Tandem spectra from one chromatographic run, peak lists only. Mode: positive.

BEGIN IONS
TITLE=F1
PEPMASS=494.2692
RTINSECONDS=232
130.970 37
133.982 44
171.113 45
183.153 49
215.871 39
233.085 33
237.043 34
275.104 21
283.117 34
289.066 41
292.865 32
314.974 37
346.957 35
367.044 26
371.373 28
427.208 34
442.915 48
449.748 5
494.272 100
END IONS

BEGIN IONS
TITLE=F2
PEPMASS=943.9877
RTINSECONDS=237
200.992 70
223.104 100
264.154 41
289.322 9
306.146 57
382.821 76
498.486 56
499.277 48
558.783 44
562.737 54
567.762 56
719.019 43
720.658 85
811.687 46
835.009 63
862.889 59
921.014 9
END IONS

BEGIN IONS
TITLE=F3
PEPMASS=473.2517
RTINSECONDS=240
116.070 39
121.079 37
147.053 43
155.085 40
170.076 56
173.116 36
174.128 39
175.057 49
185.111 28
186.854 26
187.115 34
193.045 21
211.098 54
217.133 48
227.117 57
228.123 33
234.141 14
239.129 31
243.041 48
255.112 61
260.146 100
261.139 36
313.856 46
320.997 31
372.964 38
409.175 28
433.227 18
END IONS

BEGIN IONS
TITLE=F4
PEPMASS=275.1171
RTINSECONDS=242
109.098 32
112.906 24
127.970 34
128.897 13
157.034 48
161.932 34
166.033 30
168.920 45
180.928 40
195.945 33
205.081 43
206.085 83
208.016 9
209.967 50
227.051 37
230.271 19
231.093 56
232.059 28
232.101 100
233.098 46
234.956 33
244.097 33
260.091 52
261.058 37
END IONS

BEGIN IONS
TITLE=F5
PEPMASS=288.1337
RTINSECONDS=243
106.002 29
118.082 27
119.058 63
120.060 32
121.075 27
147.055 100
148.059 43
153.064 22
157.004 24
175.060 33
177.053 26
197.072 41
202.032 10
203.015 12
205.033 35
211.136 26
215.015 18
232.906 27
246.131 20
274.099 24
END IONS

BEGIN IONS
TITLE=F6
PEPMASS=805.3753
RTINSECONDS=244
121.079 10
147.054 13
171.045 10
232.142 12
255.127 14
256.139 11
260.062 12
260.140 100
261.080 13
261.143 23
288.133 41
289.143 22
404.194 12
431.158 12
447.166 23
448.184 11
455.796 12
463.121 11
464.420 11
478.137 12
527.116 12
531.103 11
570.012 10
579.828 16
580.149 10
633.553 12
646.078 11
803.418 10
END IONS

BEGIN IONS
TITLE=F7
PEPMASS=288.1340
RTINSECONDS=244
95.062 28
101.949 32
119.063 65
121.070 42
122.078 35
139.999 31
140.108 32
147.057 100
148.055 8
149.071 29
158.121 39
171.103 31
174.073 38
182.067 35
185.109 29
188.066 25
205.028 43
207.792 21
219.011 28
223.038 27
230.021 25
284.144 7
END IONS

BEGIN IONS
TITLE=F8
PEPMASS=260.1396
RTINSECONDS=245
102.008 52
107.927 52
116.068 48
118.992 46
119.059 66
120.067 51
121.076 46
128.985 47
136.008 49
147.060 100
149.059 57
157.011 52
165.083 48
169.057 63
172.032 51
175.052 62
178.005 44
185.008 55
187.020 80
189.039 46
198.071 67
203.012 79
205.022 49
219.011 64
221.026 60
223.043 54
225.019 67
240.093 46
END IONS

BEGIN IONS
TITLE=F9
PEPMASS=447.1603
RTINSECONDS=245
149.035 17
160.034 22
214.050 17
217.136 21
227.054 23
241.000 6
251.077 18
273.085 19
278.114 7
278.954 12
288.039 19
288.069 15
299.104 100
300.110 12
302.082 27
304.099 18
305.036 26
317.111 15
326.070 13
344.889 12
346.143 12
346.880 25
389.179 12
433.074 17
440.950 10
445.143 14
END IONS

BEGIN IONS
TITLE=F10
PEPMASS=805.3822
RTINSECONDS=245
116.069 12
147.053 11
175.054 10
189.020 9
192.084 17
193.092 10
210.077 12
236.152 11
260.143 100
261.139 21
288.133 26
289.129 19
297.090 12
299.111 10
321.361 10
377.018 12
404.198 10
447.168 10
463.145 17
469.150 12
481.134 10
483.120 11
505.125 10
577.238 13
653.221 10
703.182 14
735.118 11
741.196 11
END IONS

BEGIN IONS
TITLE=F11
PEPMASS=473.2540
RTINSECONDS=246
115.063 7
144.082 19
145.093 7
172.113 10
173.113 11
174.129 9
174.804 7
185.108 31
209.111 7
211.091 8
217.134 58
224.092 9
225.095 7
227.120 78
228.123 15
229.121 7
234.129 10
237.102 51
239.120 26
255.115 100
256.119 19
265.102 7
327.152 10
329.168 9
345.165 13
398.012 7
471.731 7
473.251 7
END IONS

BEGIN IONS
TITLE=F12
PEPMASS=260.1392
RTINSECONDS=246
105.996 22
119.066 45
121.070 25
130.029 22
132.054 23
146.994 21
147.057 54
175.022 23
184.997 23
191.061 22
202.975 27
203.009 100
205.027 23
209.022 22
216.090 42
218.935 22
219.006 27
220.029 24
221.054 27
224.029 22
227.051 25
230.027 24
237.016 23
238.020 30
240.994 25
243.137 22
248.030 32
257.926 24
END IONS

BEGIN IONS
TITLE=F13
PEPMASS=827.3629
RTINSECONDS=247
116.069 4
138.054 14
139.061 4
215.041 4
260.141 8
277.114 4
282.119 8
283.129 3
311.123 4
328.130 16
425.182 100
426.186 28
427.185 8
448.164 3
540.210 3
END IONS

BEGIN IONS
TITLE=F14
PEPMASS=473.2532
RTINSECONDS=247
107.142 40
116.068 38
133.083 42
135.017 42
144.078 70
156.030 41
174.128 41
185.108 47
206.941 40
217.137 60
218.133 41
227.119 57
229.065 41
229.126 41
237.100 56
237.127 45
239.121 64
255.112 100
256.116 42
257.126 67
260.141 40
271.115 37
291.077 39
314.081 38
330.084 40
345.173 40
442.134 44
444.451 50
END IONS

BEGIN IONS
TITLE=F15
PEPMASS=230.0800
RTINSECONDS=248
97.064 69
111.017 100
119.059 72
144.921 74
147.061 60
148.045 67
187.017 62
190.031 60
218.043 9
219.017 52
223.050 43
END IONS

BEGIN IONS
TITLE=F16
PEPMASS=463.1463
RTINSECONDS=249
104.008 17
133.860 20
188.064 5
204.099 19
221.057 10
244.059 25
271.115 18
277.066 14
282.054 12
293.056 16
303.131 18
306.084 25
325.179 14
331.225 6
345.088 16
354.217 26
355.177 17
379.173 15
388.143 12
419.094 19
419.159 100
420.011 5
420.159 24
420.864 9
421.170 16
445.286 20
END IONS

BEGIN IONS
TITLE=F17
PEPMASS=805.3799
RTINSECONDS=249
111.973 10
116.070 18
147.054 9
149.067 11
160.041 15
189.146 10
192.075 11
215.947 12
227.138 10
237.120 9
255.127 9
260.141 100
261.143 30
262.053 9
262.137 11
288.136 39
289.153 9
403.190 8
405.235 10
419.164 17
442.171 10
459.168 11
464.153 13
465.162 11
483.099 9
483.138 11
560.035 9
627.172 10
END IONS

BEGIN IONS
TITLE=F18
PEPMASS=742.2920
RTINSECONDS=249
141.854 14
147.057 15
153.056 17
156.040 15
208.025 12
258.057 14
269.087 14
269.976 12
285.057 17
328.103 15
335.371 15
336.122 12
359.145 12
362.108 12
365.122 16
382.167 14
386.142 17
419.161 100
420.162 37
420.199 14
421.160 12
448.172 13
463.146 75
463.305 12
465.172 13
519.127 11
657.057 11
724.730 12
END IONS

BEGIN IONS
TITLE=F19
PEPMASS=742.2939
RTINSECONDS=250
103.058 23
125.976 33
150.008 22
220.974 20
222.061 26
285.003 23
336.995 19
382.162 85
383.171 23
384.158 19
387.132 21
413.235 21
419.159 100
419.334 20
420.169 58
435.371 22
447.159 23
460.443 21
463.152 65
464.145 48
465.827 24
466.162 22
475.122 28
593.023 22
631.020 20
657.704 24
659.072 21
692.414 24
END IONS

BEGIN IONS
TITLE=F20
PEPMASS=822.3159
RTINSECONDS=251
196.843 9
254.063 9
258.978 11
311.023 9
337.108 9
355.901 16
367.139 13
379.177 15
381.183 11
383.175 10
388.139 9
390.711 11
411.081 10
419.159 100
420.170 21
421.148 12
431.712 11
461.268 11
462.260 9
463.149 98
464.142 17
465.179 16
470.858 12
488.085 11
537.087 10
575.370 10
575.885 14
592.864 10
END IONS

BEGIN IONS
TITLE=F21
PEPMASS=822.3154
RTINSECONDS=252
258.024 12
263.310 12
273.114 11
302.133 11
321.795 12
328.092 13
350.112 12
380.713 14
382.164 44
383.165 21
401.114 13
417.790 12
419.157 100
419.423 15
420.159 37
421.031 12
421.156 21
427.952 15
445.747 11
453.144 11
463.149 94
463.549 12
464.144 30
494.348 20
572.199 11
631.145 12
730.134 13
792.807 13
END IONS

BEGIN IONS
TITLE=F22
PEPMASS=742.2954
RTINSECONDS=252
222.058 11
223.184 8
242.932 14
243.012 12
243.053 9
248.912 8
264.986 10
269.090 9
328.095 10
358.195 9
367.151 10
377.183 9
379.723 13
382.163 100
383.169 14
384.174 11
385.196 10
419.159 71
420.160 8
424.829 10
463.145 42
464.133 19
465.393 9
475.104 10
475.533 14
593.983 9
622.340 11
635.733 10
END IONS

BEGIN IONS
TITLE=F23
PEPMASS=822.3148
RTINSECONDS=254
155.134 6
158.966 5
189.089 6
221.054 5
222.066 9
246.003 6
256.821 5
285.010 6
298.337 6
323.075 5
330.006 5
380.143 6
382.164 34
383.167 16
388.131 5
397.222 6
417.779 5
419.160 100
420.164 28
421.161 5
439.651 5
463.150 81
463.408 7
464.147 10
486.148 5
521.097 5
606.775 5
820.625 7
END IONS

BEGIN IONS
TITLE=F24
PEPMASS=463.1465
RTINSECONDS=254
151.078 11
158.061 16
172.990 12
186.052 12
202.064 13
222.050 10
224.912 14
229.113 10
244.053 14
264.054 13
268.073 13
269.097 12
273.079 12
311.129 10
336.126 10
339.022 11
345.695 11
360.130 13
372.072 11
383.094 13
383.173 13
387.160 10
419.158 100
420.160 16
421.168 16
423.174 10
430.143 11
461.145 10
END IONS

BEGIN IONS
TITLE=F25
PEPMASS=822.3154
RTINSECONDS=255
222.066 8
233.776 4
269.094 3
275.716 3
327.098 3
382.165 24
383.166 9
384.166 3
388.117 3
419.157 100
420.166 25
421.165 5
458.737 3
462.347 4
463.148 69
463.554 3
464.148 17
464.978 4
465.180 4
END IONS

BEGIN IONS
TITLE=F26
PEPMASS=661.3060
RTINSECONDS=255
122.921 17
221.943 15
255.060 11
272.802 11
291.998 13
299.117 14
300.117 11
301.025 12
301.156 12
301.875 15
302.132 28
307.206 15
311.108 11
327.062 14
327.138 11
382.051 11
382.164 100
383.191 17
384.158 11
415.119 12
416.970 14
419.172 16
444.153 11
463.134 12
463.173 12
523.572 12
550.183 14
598.183 13
END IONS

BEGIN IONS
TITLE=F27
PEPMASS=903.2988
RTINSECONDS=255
189.883 19
205.019 16
214.079 18
267.120 17
308.743 20
311.104 13
315.932 20
321.893 17
324.067 19
382.169 25
383.219 13
419.061 25
419.150 42
420.168 14
420.828 21
421.171 15
461.121 18
463.147 100
463.241 17
464.153 41
467.161 19
549.478 19
554.828 18
591.939 15
637.467 19
665.753 16
691.986 16
767.163 17
END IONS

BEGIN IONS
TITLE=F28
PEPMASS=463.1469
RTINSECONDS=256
134.998 14
159.075 12
173.084 14
173.173 16
186.049 15
187.099 12
202.054 12
203.063 12
204.896 11
211.044 17
221.051 25
222.017 13
222.070 18
223.068 16
234.857 18
246.219 14
252.059 13
264.151 14
268.040 15
269.708 13
310.062 12
322.071 13
327.094 14
332.766 15
387.136 12
419.159 100
420.163 32
461.123 14
END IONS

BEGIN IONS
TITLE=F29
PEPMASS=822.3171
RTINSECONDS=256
216.067 3
222.062 4
314.109 3
328.101 4
382.162 24
383.166 7
388.127 4
419.158 100
420.163 21
421.162 5
461.153 3
463.148 77
464.152 13
465.293 3
648.594 3
END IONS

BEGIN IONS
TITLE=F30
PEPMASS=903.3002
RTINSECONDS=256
104.970 12
113.115 13
113.855 11
222.053 12
331.066 12
350.086 13
358.711 13
381.922 12
382.165 42
406.859 13
419.158 100
420.168 16
430.063 12
447.038 11
463.031 14
463.150 36
463.219 17
464.147 19
465.149 13
467.220 15
470.051 15
505.818 14
512.099 13
534.162 11
542.998 13
631.105 11
646.072 16
879.690 12
END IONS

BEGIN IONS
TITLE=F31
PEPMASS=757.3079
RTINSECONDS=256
201.124 24
256.891 26
262.968 32
286.147 21
339.113 22
362.085 24
367.002 30
374.902 30
382.156 26
385.060 32
396.833 22
396.885 23
398.142 100
399.141 55
399.848 28
400.138 23
418.886 26
419.154 42
425.108 26
427.327 27
505.281 30
517.124 28
528.968 20
547.208 19
558.932 32
642.329 26
716.187 18
736.823 41
END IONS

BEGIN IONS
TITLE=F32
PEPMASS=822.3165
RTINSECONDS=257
100.103 3
188.979 4
218.082 3
239.236 4
308.137 3
311.100 3
336.896 3
340.361 3
382.164 36
383.166 8
387.123 4
413.056 3
419.159 100
420.163 39
421.163 12
456.225 3
460.153 3
463.148 90
464.149 27
465.155 3
END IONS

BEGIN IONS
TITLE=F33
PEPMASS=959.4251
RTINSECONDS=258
242.058 11
248.093 5
254.050 5
262.123 5
270.990 6
300.689 7
314.391 5
322.092 5
340.970 5
362.987 6
367.136 31
368.139 5
381.222 5
389.045 5
419.191 8
426.940 5
454.827 5
463.120 6
463.158 5
466.472 5
514.976 5
598.493 5
600.258 100
601.266 32
604.154 5
604.649 5
736.013 5
933.101 5
END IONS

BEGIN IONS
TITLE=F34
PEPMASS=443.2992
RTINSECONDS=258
126.083 46
147.056 26
151.076 41
157.097 82
169.915 54
174.130 100
183.072 44
183.115 37
225.159 35
226.122 56
226.170 18
235.003 47
258.965 23
281.005 29
315.946 36
328.893 27
337.985 40
350.064 38
353.101 40
363.207 38
381.206 29
398.132 83
419.040 34
429.102 29
434.148 34
435.146 37
437.783 33
441.334 40
END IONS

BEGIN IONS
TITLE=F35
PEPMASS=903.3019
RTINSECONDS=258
135.007 12
154.906 9
202.051 11
222.064 11
245.033 10
314.063 10
336.111 10
359.148 12
379.374 8
380.200 9
382.158 17
408.897 9
419.159 100
420.156 17
421.116 10
421.170 10
432.034 12
443.800 10
462.932 8
463.143 63
464.153 41
465.136 12
465.277 8
486.547 8
496.129 8
503.113 8
611.067 8
631.215 12
END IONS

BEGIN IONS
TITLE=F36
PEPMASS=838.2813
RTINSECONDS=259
128.953 45
151.078 42
183.102 43
192.042 34
226.952 40
239.005 31
302.930 41
324.917 43
340.901 40
371.814 29
374.933 34
376.897 48
382.159 82
383.155 41
383.166 34
398.141 43
413.202 37
447.169 35
463.146 43
479.120 100
479.178 37
480.120 32
480.159 31
481.136 31
487.223 39
505.138 34
600.282 30
764.204 33
END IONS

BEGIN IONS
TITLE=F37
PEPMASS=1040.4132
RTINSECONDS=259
120.082 31
201.808 23
238.993 25
286.787 25
382.054 29
382.116 25
382.167 59
383.152 29
419.159 69
420.166 24
463.138 46
463.165 31
491.719 32
515.908 24
538.130 28
557.094 33
564.551 28
598.133 32
600.265 100
601.256 40
601.345 32
602.247 37
635.166 24
646.715 23
719.664 25
769.677 23
780.043 29
920.107 23
END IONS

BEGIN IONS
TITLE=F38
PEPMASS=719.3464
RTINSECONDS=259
120.062 28
138.063 32
140.962 28
151.074 19
161.183 20
165.092 100
166.093 29
172.109 18
182.113 20
184.124 21
280.905 19
295.949 19
301.207 20
327.181 19
342.258 22
349.922 21
360.177 33
360.855 25
361.190 19
361.294 20
365.186 20
371.811 21
382.161 25
419.162 28
454.887 20
488.181 28
490.065 24
567.026 19
END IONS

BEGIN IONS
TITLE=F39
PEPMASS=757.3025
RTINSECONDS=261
147.042 15
165.090 13
180.106 10
276.734 19
322.167 11
326.907 13
334.904 12
342.066 12
352.133 12
370.112 13
381.070 13
382.168 21
383.161 13
398.138 100
399.134 20
399.211 11
400.139 14
419.167 14
420.164 11
435.125 14
484.832 11
551.779 14
572.870 12
580.302 13
643.828 12
676.947 14
715.031 11
723.315 12
END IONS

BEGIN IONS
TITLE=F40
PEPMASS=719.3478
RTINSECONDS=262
104.113 20
123.080 21
151.076 89
152.078 40
165.093 100
166.089 24
169.171 21
182.123 56
231.868 19
276.006 19
314.917 19
336.925 21
355.266 26
359.144 23
360.184 56
361.185 25
362.195 20
363.173 22
365.113 19
375.889 26
382.172 50
384.165 23
457.067 19
484.849 22
525.294 23
554.185 20
613.046 19
708.744 20
END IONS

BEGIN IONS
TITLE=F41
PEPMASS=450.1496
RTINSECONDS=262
136.945 32
140.001 27
144.087 23
145.081 21
150.072 37
170.060 26
185.108 32
211.085 20
218.034 30
230.050 24
240.966 23
241.083 28
241.120 21
253.172 21
254.132 22
255.028 34
256.114 21
257.012 27
263.061 27
282.064 22
282.127 23
324.166 28
343.068 27
351.204 30
416.153 24
447.298 100
447.535 20
448.295 70
END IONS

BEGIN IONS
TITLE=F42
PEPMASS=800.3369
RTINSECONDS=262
133.076 19
151.075 78
165.091 100
166.092 18
167.101 19
182.121 26
286.150 22
293.107 25
328.193 16
336.129 22
360.191 21
361.179 25
370.921 17
378.073 20
382.162 23
383.155 22
397.174 17
419.148 33
420.157 17
436.139 23
444.135 17
463.138 16
475.130 18
489.105 17
579.315 20
663.258 21
726.852 21
762.285 20
END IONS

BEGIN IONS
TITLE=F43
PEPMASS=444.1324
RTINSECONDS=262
133.083 100
156.080 75
157.156 61
174.133 89
174.998 75
192.147 82
207.041 77
209.053 68
218.993 55
226.119 77
227.108 89
228.092 79
239.116 71
249.949 70
257.005 55
261.196 73
262.961 75
280.049 61
284.127 62
303.021 61
306.055 64
329.203 70
329.398 66
363.044 62
364.049 59
382.104 82
398.142 70
429.106 61
END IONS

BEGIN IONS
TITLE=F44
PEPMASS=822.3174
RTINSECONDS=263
327.102 4
382.165 29
383.169 8
384.168 4
419.159 100
419.220 4
420.164 22
421.167 7
463.149 67
464.154 20
465.150 5
END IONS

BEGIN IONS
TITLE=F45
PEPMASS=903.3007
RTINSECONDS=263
419.161 100
420.164 22
421.163 6
463.151 72
464.154 21
465.153 4
END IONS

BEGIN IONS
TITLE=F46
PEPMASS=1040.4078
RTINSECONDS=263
242.051 4
280.059 4
296.124 3
309.372 4
324.137 5
340.123 3
349.138 4
366.400 3
367.140 18
368.146 9
371.005 5
399.836 4
400.059 3
419.158 9
430.060 3
461.692 3
463.144 11
464.145 5
484.074 3
582.741 4
600.259 100
601.260 51
602.137 3
602.262 13
603.276 21
652.671 4
736.225 4
804.671 3
END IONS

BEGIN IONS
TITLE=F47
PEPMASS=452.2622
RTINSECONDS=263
109.973 39
120.082 40
144.079 33
146.052 31
169.094 30
184.105 31
186.134 29
194.052 42
224.879 34
226.086 35
238.095 37
240.114 100
243.078 39
255.823 40
256.106 65
268.112 48
281.219 31
282.131 46
296.174 31
302.092 29
315.077 29
324.174 47
325.184 35
326.195 54
355.031 38
359.081 35
391.980 29
435.338 34
END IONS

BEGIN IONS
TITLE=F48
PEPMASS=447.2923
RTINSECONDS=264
144.084 17
174.139 11
176.950 20
178.954 13
198.105 16
205.084 7
220.034 12
250.037 14
257.117 8
257.197 16
264.031 19
280.026 7
310.915 11
314.985 10
317.154 12
319.039 16
320.038 14
331.222 12
337.361 16
345.018 12
345.088 9
363.067 9
382.148 16
382.969 14
388.861 16
424.317 14
444.308 14
447.291 100
END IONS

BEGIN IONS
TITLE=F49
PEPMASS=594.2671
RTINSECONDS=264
146.028 50
155.045 41
171.045 41
203.086 79
207.073 50
218.099 41
234.080 51
244.118 46
249.107 36
257.127 37
258.047 49
273.984 49
274.989 36
285.104 38
286.103 41
308.110 39
365.038 64
374.106 41
383.183 38
389.122 37
396.477 41
419.168 84
420.173 39
427.941 39
489.180 49
491.209 100
550.608 47
572.147 37
END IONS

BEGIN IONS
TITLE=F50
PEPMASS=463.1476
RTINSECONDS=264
106.029 8
121.991 8
129.032 8
140.005 11
189.039 7
201.060 8
207.004 12
211.200 8
221.051 11
222.065 12
239.002 9
240.117 8
245.040 7
261.898 8
267.959 8
269.092 9
328.103 9
331.070 10
371.032 7
376.104 7
403.103 8
404.074 7
404.102 10
419.159 100
420.160 26
421.160 12
457.115 7
463.147 8
END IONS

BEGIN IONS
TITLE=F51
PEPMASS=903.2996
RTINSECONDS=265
107.031 4
193.056 4
222.061 4
285.061 4
334.832 4
336.298 5
346.069 4
367.792 4
373.267 6
374.302 4
381.946 4
384.263 5
413.956 4
419.160 80
419.436 6
420.160 33
421.170 5
440.152 5
463.151 100
463.221 4
463.340 4
464.156 28
465.151 14
468.956 5
527.902 4
600.253 5
702.607 5
793.032 4
END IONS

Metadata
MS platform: maXis
Method: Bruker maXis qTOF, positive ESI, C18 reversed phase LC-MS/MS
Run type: standard
Title: NIH Natural Products Library
